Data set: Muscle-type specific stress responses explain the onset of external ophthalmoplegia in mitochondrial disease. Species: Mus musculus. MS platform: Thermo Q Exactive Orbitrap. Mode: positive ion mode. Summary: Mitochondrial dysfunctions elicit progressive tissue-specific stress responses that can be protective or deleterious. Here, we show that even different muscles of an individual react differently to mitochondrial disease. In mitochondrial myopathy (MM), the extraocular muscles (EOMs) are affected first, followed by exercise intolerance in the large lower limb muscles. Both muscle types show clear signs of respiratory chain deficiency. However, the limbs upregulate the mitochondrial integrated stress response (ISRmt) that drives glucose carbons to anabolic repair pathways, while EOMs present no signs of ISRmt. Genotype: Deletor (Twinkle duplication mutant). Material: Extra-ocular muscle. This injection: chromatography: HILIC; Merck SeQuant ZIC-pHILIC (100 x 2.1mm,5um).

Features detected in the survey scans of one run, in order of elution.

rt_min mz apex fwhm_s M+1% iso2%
7.57 146.081 2.1e5 8 - -
7.57 60.081 2.0e5 7 - -
7.57 248.124 1.9e5 10 - -
7.57 419.315 1.6e5 16 - -
7.59 144.982 8.5e5 29 - -
7.59 204.041 3.8e5 14 - -
7.59 116.071 3.2e5 28 - -
7.59 217.107 2.7e5 19 - -
7.59 205.143 2.1e5 24 - -
7.59 73.016 2.1e5 14 - -
7.61 204.150 8.3e5 19 - -
7.61 204.093 8.1e5 22 - -
7.61 144.066 2.0e5 9 - -
7.61 132.077 1.9e5 6 - -
7.63 156.138 1.6e6 22 - -
7.63 58.064 6.3e5 6 - -
7.63 60.081 5.4e5 8 - -
7.63 73.065 2.7e5 6 - -
7.64 204.358 2.5e5 10 - -
7.66 100.112 6.4e5 15 - -
7.66 205.116 6.2e5 16 - -
7.66 203.813 5.4e5 17 - -
7.66 285.083 3.2e5 12 - -
7.66 149.117 3.1e5 45 - -
7.66 105.074 2.8e5 23 - -
7.68 145.050 1.2e6 22 - -
7.68 136.097 6.1e5 16 - -
7.68 128.070 4.6e5 13 - -
7.68 203.891 3.6e5 14 - -
7.70 251.185 3.3e5 58 - -
7.70 114.091 1.8e5 38 - -
7.72 204.046 1.6e6 14 - -
7.72 118.081 1.4e6 5 - -
7.72 204.141 1.4e6 8 - -
7.72 204.433 6.1e5 14 - -
7.72 60.081 6.0e5 9 - -
7.72 151.097 4.1e5 34 - -
7.72 84.081 3.7e5 23 - -
7.72 221.113 2.7e5 19 - -
7.74 58.064 6.5e5 10 - -
7.74 319.115 3.0e5 12 - -
7.74 269.113 2.6e5 9 - -
7.76 204.153 8.4e5 17 - -
7.76 102.091 8.1e5 20 - -
7.76 204.096 7.9e5 19 - -
7.76 184.064 7.1e5 9 - -
7.76 174.149 5.3e5 13 - -
7.76 204.355 3.7e5 17 - -
7.78 204.202 1.3e6 20 - -
7.80 395.153 1.2e6 16 - -
7.82 144.138 1.4e6 23 - -
7.82 321.202 1.1e6 14 - -
7.82 187.037 3.8e5 13 - -
7.82 162.112 2.6e5 21 - -
7.82 304.300 2.5e5 10 - -
7.84 269.102 6.9e5 6 - -
7.84 202.119 6.1e5 19 - -
7.84 177.143 4.1e5 14 - -
7.86 118.092 2.1e6 12 - -
7.86 137.050 1.0e6 5 - -
7.86 118.051 6.2e5 14 - -
7.86 300.121 5.8e5 10 - -
7.86 133.049 3.1e5 14 - -
7.88 204.043 4.2e5 8 - -
7.88 138.066 3.9e5 28 - -
7.88 398.166 3.5e5 28 - -
7.88 380.131 3.1e5 13 - -
7.90 137.040 2.0e6 9 - -
7.90 137.039 9.5e5 16 - -
7.90 386.167 7.7e5 12 - -
7.90 166.107 2.4e5 14 - -
7.92 269.076 1.4e6 13 - -
7.92 119.035 9.8e5 10 - -
7.92 480.175 5.1e5 34 - -
7.92 339.059 3.7e5 19 - -
7.92 59.796 2.9e5 9 - -
7.92 91.667 2.0e5 21 - -
7.93 118.121 1.1e6 9 - -
7.93 205.121 8.8e5 5 - -
7.93 314.146 7.3e5 24 - -
7.93 137.088 6.1e5 13 - -
7.93 160.062 2.8e5 19 - -
7.95 59.684 1.2e6 13 - -
7.95 439.194 3.7e5 21 - -
7.95 55.029 2.9e5 13 - -
7.95 67.271 2.5e5 17 - -
7.97 104.053 2.0e6 15 - -
7.97 270.085 1.9e6 17 - -
7.97 72.081 7.0e5 27 - -
7.97 56.050 4.8e5 14 - -
7.99 178.072 6.5e5 16 - -
7.99 537.185 2.8e5 9 - -
8.01 182.102 1.6e6 17 - -
8.01 146.081 6.0e5 28 - -
8.01 165.076 4.9e5 17 - -
8.01 60.045 1.6e5 17 - -
8.01 87.026 1.5e5 13 - -
8.05 137.052 1.9e6 10 - -
8.05 332.164 9.7e5 23 - -
8.05 407.131 6.4e5 13 - -
8.05 137.004 6.2e5 17 - -
8.05 228.098 2.7e5 13 - -
8.05 160.097 2.3e5 12 - -
8.05 168.123 2.1e5 97 - -
8.05 119.016 1.8e5 12 - -
8.05 158.064 1.8e5 14 - -
8.07 121.040 7.9e5 14 - -
8.07 140.047 4.0e5 12 - -
8.07 382.147 2.6e5 16 - -
8.07 119.070 2.6e5 15 - -
8.07 73.028 1.8e5 7 - -
8.07 356.156 1.5e5 16 - -
8.09 190.107 2.1e6 117 13 -
8.09 291.070 8.1e5 59 - -
8.09 232.118 5.4e5 13 - -
8.09 138.030 4.3e5 20 - -
8.09 183.102 2.4e5 69 - -
8.09 361.146 2.3e5 10 - -
8.09 249.146 1.9e5 10 - -
8.09 152.057 1.9e5 15 - -
8.09 70.065 1.8e5 6 - -
8.09 144.066 1.6e5 26 - -
8.13 469.133 7.7e5 14 - -
8.13 350.103 6.2e5 13 - -
8.13 332.147 4.0e5 14 - -
8.13 279.159 1.3e5 20 - -
8.13 342.177 1.2e5 7 - -
8.15 101.060 1.9e5 23 - -
8.15 188.128 1.8e5 8 - -
8.15 339.095 1.7e5 8 - -
8.15 169.086 1.3e5 19 - -
8.17 213.123 8.4e5 45 - -
8.17 401.097 2.4e5 7 - -
8.17 133.072 2.0e5 15 - -
8.17 176.092 1.3e5 14 - -
8.17 185.117 1.2e5 26 - -
8.17 95.024 9.8e4 26 - -
8.17 118.122 9.7e4 15 - -
8.17 71.049 9.6e4 8 - -
8.19 304.115 4.0e5 12 - -
8.21 58.065 7.5e5 12 - -
8.21 218.079 4.0e5 9 - -
8.21 60.058 2.6e5 13 - -
8.21 212.118 2.4e5 17 - -
8.21 223.034 2.3e5 14 - -
8.21 114.091 2.1e5 7 - -
8.21 147.076 2.0e5 21 - -
8.21 73.065 1.7e5 55 - -
8.21 89.060 1.1e5 15 - -
8.21 266.102 1.0e5 12 - -
8.21 137.057 9.2e4 13 - -
8.23 261.144 2.7e5 21 - -
8.23 182.048 1.9e5 10 - -
8.23 292.073 1.5e5 23 - -
8.23 491.115 1.1e5 9 - -
8.24 559.151 3.1e5 24 - -
8.24 156.175 1.6e5 15 - -
8.26 139.058 1.1e6 5 - -
8.26 146.060 6.8e5 7 - -
8.26 194.048 4.8e5 19 - -
8.26 405.142 3.3e5 14 - -
8.26 255.091 9.6e4 14 - -
8.28 227.114 8.9e5 17 - -
8.28 212.104 3.5e5 14 - -
8.28 257.124 2.7e5 15 - -
8.28 158.045 1.3e5 21 - -
8.28 156.077 1.2e5 9 - -
8.28 174.124 9.4e4 8 - -
8.30 172.097 1.8e5 30 - -
8.30 215.094 1.4e5 38 - -
8.30 142.065 1.3e5 9 - -
8.30 214.180 1.2e5 8 - -
8.30 390.132 1.2e5 16 - -
8.30 288.253 1.0e5 32 - -
8.32 61.040 1.5e6 33 - -
8.32 146.060 1.0e6 7 - -
8.32 138.043 8.9e5 8 - -
8.32 315.158 4.1e5 62 - -
8.32 575.124 3.5e5 29 - -
8.32 175.071 3.1e5 16 - -
8.32 180.087 3.0e5 19 - -
8.32 430.157 2.4e5 15 - -
8.32 199.064 2.2e5 16 - -
8.32 264.124 1.2e5 17 - -
8.32 206.095 1.2e5 10 - -
8.32 203.139 1.1e5 19 - -
8.32 211.133 9.7e4 24 - -
8.32 166.144 9.6e4 54 - -
8.32 267.159 8.1e4 32 - -
8.34 144.081 9.0e5 16 - -
8.34 138.066 2.7e5 7 - -
8.34 118.065 2.4e5 15 - -
8.34 228.117 1.3e5 15 - -
8.34 102.128 1.2e5 19 - -
8.36 159.092 5.2e5 17 - -
8.36 60.058 2.8e5 10 - -
8.36 67.029 1.1e5 58 - -
8.36 130.065 1.1e5 20 - -
8.36 246.134 9.0e4 51 - -
8.38 170.060 6.5e5 16 16 -
